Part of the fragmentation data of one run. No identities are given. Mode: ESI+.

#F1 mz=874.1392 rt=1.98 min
strong (>30%): 253.1181 622.0300
medium (5-30%): 166.0834 207.1145 254.1264 623.0454 430.2958 127.0410 540.1045 414.0126 637.5719 251.1520

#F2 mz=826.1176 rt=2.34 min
strong (>30%): 622.0303 188.0698
medium (5-30%): 205.0965 623.0301 189.0729
weak (<5%): 624.0425

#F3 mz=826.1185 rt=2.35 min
strong (>30%): 622.0303 188.0691
medium (5-30%): 205.0960 623.0331 189.0721
weak (<5%): 206.1009 146.0579 624.0245

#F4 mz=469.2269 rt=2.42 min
strong (>30%): 189.0849 290.0995 171.0786
medium (5-30%): 136.0611 234.1441 126.0545 147.1135 199.1086 217.0805 129.1023 152.0565 361.1667 130.0916 154.0511

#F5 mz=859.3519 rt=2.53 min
strong (>30%): 204.0863 163.0610 704.3517
medium (5-30%): 173.0919 366.1429 705.3525 205.0943 145.0502 528.1969 501.2700 532.2547 274.0901 454.2116 325.1064

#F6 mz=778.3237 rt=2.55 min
strong (>30%): 204.0856 173.0899 366.1366 163.0614
medium (5-30%): 205.0885 704.3430 274.1407 532.2648 168.0668 705.3305 186.0718 431.2076 501.2677 706.3720

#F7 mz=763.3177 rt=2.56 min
strong (>30%): 204.0867 173.0909 704.3488 163.0609
medium (5-30%): 366.1379 186.0763 705.3436 138.0560 761.3949 168.0647 532.2613 501.2603 127.0370 126.0535

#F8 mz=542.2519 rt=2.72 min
strong (>30%): 223.1060 251.1005
medium (5-30%): 224.1083 136.0745 248.1565 129.1013 147.1111 155.0822 178.0859 433.2393 187.1074 200.0966 373.1316 244.1271

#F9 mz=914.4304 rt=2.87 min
strong (>30%): 914.4334 686.2856
medium (5-30%): 669.2628 582.2316 599.2562 229.1571 471.1981 635.1985 670.2615 668.2747 565.2003 652.2172 357.1580 652.2498

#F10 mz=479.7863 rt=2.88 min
strong (>30%): 274.1865
medium (5-30%): 175.1197 479.7900 186.1240 187.1391 120.0810 136.0743 187.0700 215.1415 203.1021 245.0752 101.0741 147.0741 199.1468

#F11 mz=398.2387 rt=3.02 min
strong (>30%): 199.1784 175.1187 86.0976 227.1738
medium (5-30%): 384.1862 129.1018 169.0963 141.1022 110.0715 136.0750 227.0997 187.1045 195.1134 203.1178

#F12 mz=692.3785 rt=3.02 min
strong (>30%): 413.1630 342.1263 240.1347 360.1372
medium (5-30%): 431.1706 414.1582 479.2596 332.1084 690.3941 241.0809 343.1254 259.0940 690.3231 578.1765

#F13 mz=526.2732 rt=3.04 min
strong (>30%): 173.1271 201.1234
medium (5-30%): 487.2838 223.1067 174.1313 488.2927 220.1169 319.1971 288.1581 129.1028
weak (<5%): 270.1423 218.1499 229.1533 244.1295

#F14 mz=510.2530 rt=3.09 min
strong (>30%): 260.0862 203.0659 327.1643 175.0698
medium (5-30%): 345.1752 447.2227 373.1731 157.0591 147.1140 355.1586 261.0854 258.1436 136.0735 276.1527

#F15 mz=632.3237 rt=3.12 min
strong (>30%): 260.0868 402.1582 331.1221
medium (5-30%): 357.1378 384.1444 313.1115 374.1666 286.0995 258.1048 515.2520 244.0964 188.1048 185.1253 187.1059

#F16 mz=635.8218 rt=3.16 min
strong (>30%): 260.1943 585.3606 147.1107 375.2213 635.8281 186.0861 243.1115 430.1497
medium (5-30%): 169.0616 129.1027 471.1895 326.1706 301.1030 437.1431

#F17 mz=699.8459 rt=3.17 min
strong (>30%): 229.1528
medium (5-30%): 230.1570 129.1011 229.1112 377.1374
weak (<5%): 357.2458 698.3189 173.1296 213.1265 222.0833 505.8001 126.0560 609.1877 145.0493

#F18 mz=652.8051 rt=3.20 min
strong (>30%): 129.1015 652.8025 226.1184 244.1255 314.1688 229.0926
medium (5-30%): 199.1096 147.1115 315.1746 258.1422 373.1687 342.1731 229.1550 187.1060

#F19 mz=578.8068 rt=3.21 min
strong (>30%): 229.1531 578.8056
medium (5-30%): 215.1392 110.0745 171.1055 175.1146 251.1497 416.2597 129.1022 551.3274 173.1296 576.3094 187.0660 207.1013

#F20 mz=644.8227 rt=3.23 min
strong (>30%): 214.1171 285.1545
medium (5-30%): 529.2236 232.1383 602.3253 628.2916 186.0847 430.1567 400.1805 383.1505 416.2592 197.0898 530.2252 186.1229

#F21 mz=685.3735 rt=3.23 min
strong (>30%): 200.1016 668.3703 538.2590 555.2899 425.1849 217.1278 215.1368 328.1616 556.2779 683.3325 442.2007 651.3347 683.2894
medium (5-30%): 314.1403

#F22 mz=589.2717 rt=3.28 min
strong (>30%): 185.1276 157.1332
medium (5-30%): 284.1987 86.0990 186.1285 215.1389 185.1656 213.1561 201.1239 129.1040 158.1382
weak (<5%): 200.1443 229.1524 357.1774

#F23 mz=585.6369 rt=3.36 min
strong (>30%): 229.1536 129.1018 201.1236
medium (5-30%): 215.1396 84.0820 230.1562 183.1521 288.1197 136.0735 229.1180 217.0887 257.1621 147.1134 181.0980

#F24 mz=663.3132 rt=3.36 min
strong (>30%): 628.3416 629.3452 386.1671 187.1054 303.1282
medium (5-30%): 368.1535 361.1825 285.1182 202.0807 499.1919 517.2122 404.1764 535.2178 145.0609

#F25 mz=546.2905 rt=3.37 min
strong (>30%): 226.1196 155.0801 127.0882 129.1040 215.1368 199.1819 533.2937 84.0822 120.0832 207.1116
medium (5-30%): 246.1771 187.1083 361.1860 229.1185

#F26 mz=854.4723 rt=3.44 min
strong (>30%): 668.3739 555.2911 651.3428 669.3723
medium (5-30%): 538.2555 854.4811 539.2644 510.2683 640.3774 356.1914 652.3566 527.2910 215.1358 650.3552

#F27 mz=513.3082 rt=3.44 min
strong (>30%): 136.0752 488.2801 175.1190 228.1329 417.2423 428.2587 304.1608 86.0975
medium (5-30%): 171.1121 110.0713 489.2845 143.1176 287.1309 201.0874

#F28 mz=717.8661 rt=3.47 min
strong (>30%): 186.0884 299.1740
medium (5-30%): 271.1758 345.1419 458.2245 568.7816 190.0465 187.0935 396.2186 586.2855 300.1715 569.2792 372.1502 472.2029

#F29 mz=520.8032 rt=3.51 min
strong (>30%): 127.0866 155.0816 136.0749
medium (5-30%): 84.0461 156.0831 129.1004 120.0796 229.1534 323.2055 252.1344 217.0783 197.1294 173.1237 86.0990

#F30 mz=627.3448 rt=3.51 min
strong (>30%): 243.1332 215.1371
medium (5-30%): 457.2266 244.1348 342.1989 624.0276 399.2355 216.1382 201.1242 175.1203 473.2834 345.2269
weak (<5%): 627.3528 625.3280

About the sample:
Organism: Mus musculus
MS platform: maXis
This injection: health: healthy; material: caecum; background: antibiotic treated (ampicillin, vancomycin, neomycin, metronidazole); treatment: gavage of Glycocholic acid; extract: methanol-water (7:3); method: C18 reverse phase, ESI positive, maXis Impact HD
Dataset: Antibiotic Mice All Tissue
Keywords: Antibiotics, Bile Acids, Mice tissue
MassIVE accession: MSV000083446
